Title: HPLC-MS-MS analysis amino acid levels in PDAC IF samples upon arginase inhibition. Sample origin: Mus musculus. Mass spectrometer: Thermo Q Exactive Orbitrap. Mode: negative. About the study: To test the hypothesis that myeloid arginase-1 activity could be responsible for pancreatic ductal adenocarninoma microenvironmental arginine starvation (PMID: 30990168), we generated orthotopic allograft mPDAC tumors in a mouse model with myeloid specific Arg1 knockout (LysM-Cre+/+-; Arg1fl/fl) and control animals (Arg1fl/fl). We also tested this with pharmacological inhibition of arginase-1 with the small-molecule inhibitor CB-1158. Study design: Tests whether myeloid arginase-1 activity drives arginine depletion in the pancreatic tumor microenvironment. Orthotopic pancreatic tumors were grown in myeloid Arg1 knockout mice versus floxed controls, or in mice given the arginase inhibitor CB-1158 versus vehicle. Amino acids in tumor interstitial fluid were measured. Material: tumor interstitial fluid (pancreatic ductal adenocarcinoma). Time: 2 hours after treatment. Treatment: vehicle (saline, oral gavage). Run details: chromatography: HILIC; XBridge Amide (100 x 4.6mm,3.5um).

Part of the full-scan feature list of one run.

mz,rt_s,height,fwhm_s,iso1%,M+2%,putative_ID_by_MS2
96.9696,692,1.9e6,36,-,-,
88.0407,692,1.8e6,6,-,-,
98.9718,692,9.4e5,56,-,-,
61.9883,702,2.9e6,7,-,-,
155.0019,704,2.3e6,12,-,-,
88.0407,704,1.9e6,12,-,-,
90.0279,705,8.8e5,25,-,-,
133.0144,708,3.5e6,24,4,-,
128.0354,708,1.6e6,73,-,-,C5H6NO3-
60.0171,710,2.5e6,33,-,-,
61.0180,711,1.8e6,59,-,-,
65.0145,711,1.8e6,55,-,-,
138.0935,713,6.2e7,31,0,-,
131.0827,713,5.7e6,31,5,-,
133.0144,713,3.4e6,48,4,1,
137.0903,713,2.2e6,31,-,-,
220.0965,713,8.4e5,27,-,-,
61.0180,717,1.9e6,16,-,-,
88.0407,718,1.9e6,35,-,-,
60.0172,720,2.4e6,10,-,-,
114.0561,720,9.4e5,83,-,-,C5H8NO2-
96.9696,721,1.5e6,10,-,-,
60.0171,724,2.6e6,12,-,-,
153.1125,730,3.4e6,31,-,-,
183.1127,730,2.6e6,34,-,-,
61.0180,730,1.9e6,10,-,-,
145.0983,732,1.3e7,31,5,-,
60.0171,732,2.5e6,7,-,-,
128.0355,732,1.6e6,28,-,-,
90.0278,732,8.4e5,4,-,-,
89.0247,736,2.5e7,18,-,-,
61.9883,736,2.5e6,9,-,-,
60.0171,742,2.3e6,7,1,-,
88.0407,745,1.9e6,10,-,-,
61.0180,745,1.8e6,67,-,-,
128.0354,745,1.6e6,43,-,-,
90.0278,746,8.4e5,6,-,-,
88.0407,754,1.7e6,12,-,-,
60.0171,760,2.1e6,6,2,-,
65.0145,766,1.4e6,13,-,-,
89.0247,769,2.6e7,16,3,-,
119.0350,769,3.6e6,71,-,-,
61.9883,769,2.7e6,13,-,-,
96.9696,769,1.9e6,49,-,-,
88.0407,771,1.6e6,21,-,-,
88.0407,781,1.5e6,8,-,-,
60.0171,782,2.2e6,8,2,-,
88.0408,785,1.6e6,14,-,-,
96.9697,787,1.7e6,12,-,-,
128.0354,788,1.5e6,38,-,-,
133.0144,788,1.2e6,32,-,-,
89.0247,790,2.8e7,23,-,-,
65.0145,791,1.5e6,32,-,-,
65.0145,794,1.5e6,9,-,-,
96.9696,797,1.9e6,21,-,-,
61.9883,800,3.0e6,8,-,-,
165.0194,808,1.1e6,63,-,-,
60.0171,811,2.3e6,6,-,-,
61.0180,811,1.7e6,12,-,-,
65.0145,814,1.5e6,23,-,-,
61.9883,820,3.3e6,41,-,-,
60.0171,820,2.1e6,11,-,-,
61.9883,823,2.8e6,6,-,-,
89.0247,828,2.9e7,8,-,-,
61.0181,835,1.6e6,6,-,-,
96.9696,837,2.0e6,6,-,-,
128.0354,838,1.5e6,58,-,-,C5H6NO3-
89.0247,841,3.2e7,17,0,-,
61.9883,841,3.0e6,6,-,-,
61.0180,841,1.7e6,18,-,-,
65.0145,841,1.4e6,18,-,-,
96.9696,843,2.0e6,6,-,-,
60.0171,846,2.2e6,6,-,-,
60.0171,854,2.1e6,6,-,-,
155.0019,855,2.8e6,167,-,-,
61.0180,855,1.6e6,17,-,-,
89.0247,860,3.0e7,12,-,-,
65.0145,863,1.4e6,24,-,-,
89.0247,869,3.1e7,9,-,-,
60.0171,873,2.1e6,8,-,-,
96.9696,873,1.9e6,11,-,-,
89.0247,875,3.2e7,9,-,-,
119.0350,875,5.4e6,96,-,-,
101.0243,875,8.5e5,12,-,-,
89.0247,878,3.1e7,6,-,-,
96.9697,883,2.1e6,12,-,-,
101.0243,883,8.2e5,11,-,-,
61.9883,886,3.4e6,6,-,-,
60.0172,889,2.2e6,11,-,-,
60.0171,896,2.0e6,6,-,-,
